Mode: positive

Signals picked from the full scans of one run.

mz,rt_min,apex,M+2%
146.982,12.27,5.1e0,-
110.019,12.28,3.7e1,-
497.345,12.28,2.6e1,-
100.013,12.28,1.6e1,-
371.287,12.28,1.4e1,-
154.961,12.28,9.8e0,-
327.256,12.29,1.0e1,-
391.802,12.30,6.1e0,-
165.984,12.30,1.2e1,-
126.976,12.32,5.6e0,-
241.891,12.33,2.5e1,-
125.974,12.33,1.5e1,-
112.959,12.34,8.1e0,-
114.018,12.34,5.1e0,-
113.016,12.35,2.3e1,-
115.967,12.36,2.6e1,-
523.357,12.36,9.1e0,-
101.007,12.36,7.1e0,-
153.991,12.36,4.1e0,-
111.521,12.38,3.6e1,-
110.519,12.38,5.1e0,-
117.934,12.38,2.1e0,-
141.000,12.39,2.2e1,-
258.901,12.39,1.3e1,-
159.967,12.39,1.3e1,-
158.001,12.40,1.0e1,-
140.464,12.41,3.0e0,-
355.938,12.41,3.0e0,-
128.950,12.42,1.6e1,-
556.459,12.42,6.4e0,-
303.879,12.42,4.1e0,-
117.967,12.43,1.2e1,-
125.973,12.43,9.1e0,-
101.101,12.43,3.0e0,-
131.532,12.43,3.0e0,-
241.890,12.44,3.1e1,-
137.969,12.44,1.6e1,-
153.963,12.45,1.2e1,-
101.509,12.45,1.0e1,-
142.995,12.48,1.6e1,-
101.967,12.48,4.1e0,-
149.025,12.49,2.3e1,-
144.987,12.49,7.1e0,-
149.952,12.49,6.1e0,-
455.791,12.49,2.0e0,-
698.423,12.49,2.0e0,-
243.891,12.50,2.9e1,-
101.511,12.50,1.0e1,-
371.282,12.51,6.1e0,-
167.990,12.52,7.1e0,-
489.286,12.52,2.0e0,-
101.071,12.52,1.2e1,-
130.010,12.52,5.1e0,-
101.962,12.52,3.0e0,-
111.981,12.53,1.1e1,-
256.919,12.53,8.0e0,-
178.990,12.53,7.6e0,-
391.278,12.54,3.0e0,-
101.507,12.55,6.8e0,-
140.997,12.56,2.6e1,-
512.421,12.56,1.4e1,-
102.013,12.56,1.0e1,-
108.959,12.56,6.1e0,-
100.956,12.56,6.1e0,-
103.953,12.56,4.1e0,-
122.966,12.57,3.0e0,-
163.995,12.57,9.0e0,-
109.521,12.57,7.0e0,-
522.365,12.58,2.1e1,-
242.886,12.58,8.5e0,-
117.966,12.59,8.1e0,-
314.902,12.59,3.0e0,-
241.885,12.61,3.2e1,-
165.993,12.61,2.1e1,-
130.966,12.61,1.6e1,-
155.978,12.61,3.0e0,-
112.967,12.62,7.1e0,-
101.009,12.62,1.1e1,-
473.352,12.63,1.6e1,-
101.074,12.63,1.6e1,-
556.451,12.63,1.1e1,-
125.969,12.63,9.7e0,-
404.828,12.63,2.0e0,-
241.889,12.64,2.6e1,-
151.973,12.64,6.1e0,-
236.934,12.65,3.2e0,-
149.028,12.66,2.1e1,-
100.959,12.66,5.1e0,-
109.523,12.66,3.0e0,-
140.961,12.67,1.8e1,-
169.985,12.67,9.2e0,-
517.377,12.68,8.1e0,-
154.970,12.68,1.8e1,-
156.993,12.68,1.0e1,-
144.994,12.68,1.0e1,-
385.294,12.68,7.1e0,-
130.007,12.68,5.1e0,-
111.984,12.69,9.4e0,-
148.963,12.69,3.0e0,-
337.280,12.70,3.4e1,-
433.242,12.70,5.1e0,-
195.996,12.71,9.1e0,-
103.963,12.71,4.1e0,-
244.891,12.72,4.1e0,-
140.993,12.73,3.4e1,-
145.958,12.73,2.6e1,-
159.969,12.73,1.1e1,-
101.010,12.73,7.1e0,-
171.997,12.73,4.1e0,-
125.969,12.73,8.1e0,-
102.506,12.73,4.1e0,-
131.971,12.73,3.0e0,-
208.949,12.73,3.0e0,-
140.997,12.74,2.9e1,-
243.893,12.74,2.2e1,-
149.023,12.74,1.4e1,-
100.010,12.74,1.2e1,-
144.989,12.75,1.3e1,-
142.984,12.75,1.1e1,-
424.380,12.75,9.1e0,-
113.081,12.75,3.0e0,-
340.355,12.76,1.4e1,-
197.001,12.76,3.0e0,-
125.966,12.77,1.5e1,-
112.959,12.77,1.0e1,-
282.906,12.77,9.0e0,-
109.020,12.77,4.1e0,-
130.966,12.78,1.3e1,-
245.881,12.80,1.0e1,-
101.012,12.80,1.0e1,-
142.995,12.80,1.0e1,-
407.344,12.80,9.1e0,-
556.442,12.80,6.1e0,-
108.020,12.80,5.1e0,-
102.089,12.80,5.1e0,-
518.357,12.80,3.0e0,-
337.271,12.81,2.6e1,-
340.362,12.81,1.3e1,-
224.990,12.81,8.0e0,-
299.905,12.81,3.0e0,-
115.968,12.82,2.4e1,-
130.971,12.82,1.7e1,-
151.981,12.82,4.1e0,-
338.361,12.82,4.1e0,-
113.018,12.84,2.7e1,-
158.006,12.84,9.9e0,-
241.887,12.84,3.1e1,-
145.956,12.84,2.1e1,-
114.970,12.84,4.1e0,-
165.989,12.85,1.9e1,-
128.954,12.85,1.7e1,-
126.972,12.85,1.0e1,-
183.974,12.85,9.1e0,-
178.991,12.86,1.2e1,-
101.006,12.86,3.2e0,-
142.992,12.87,1.4e1,-
187.994,12.87,4.1e0,-
114.015,12.88,1.3e1,-
337.277,12.89,2.7e1,-
100.015,12.90,1.4e1,-
138.975,12.90,1.3e1,-
258.895,12.90,1.0e1,-
178.995,12.90,8.1e0,-
355.163,12.90,2.0e0,-
408.352,12.90,6.1e0,-
110.020,12.91,3.5e1,-
140.998,12.92,3.4e1,-
110.522,12.92,8.1e0,-
110.980,12.92,5.7e0,-
927.244,12.92,4.1e0,-
100.010,12.93,1.4e1,-
100.119,12.94,2.0e0,-
115.968,12.95,2.7e1,-
223.993,12.95,2.1e1,-
108.958,12.95,8.1e0,-
114.975,12.95,7.4e0,-
358.831,12.95,3.0e0,-
102.129,12.96,8.4e0,-
137.967,12.96,8.1e0,-
356.857,12.96,2.0e0,-
111.861,12.97,5.1e0,-
267.909,12.97,3.0e0,-
141.986,12.98,3.6e1,-
243.892,12.98,2.5e1,-
473.364,12.98,1.0e1,-
247.882,12.98,4.1e0,-
153.983,12.99,6.1e0,-
145.960,13.00,2.3e1,-
126.973,13.00,7.1e0,-
102.089,13.01,5.9e0,-
243.885,13.01,3.7e1,-
142.995,13.01,1.6e1,-
239.886,13.01,4.1e0,-
404.804,13.01,2.0e0,-
102.508,13.02,2.0e0,-
140.993,13.03,3.2e1,-
100.014,13.03,2.1e1,-
178.986,13.03,8.1e0,-
338.293,13.03,7.1e0,-
161.974,13.03,4.4e0,-
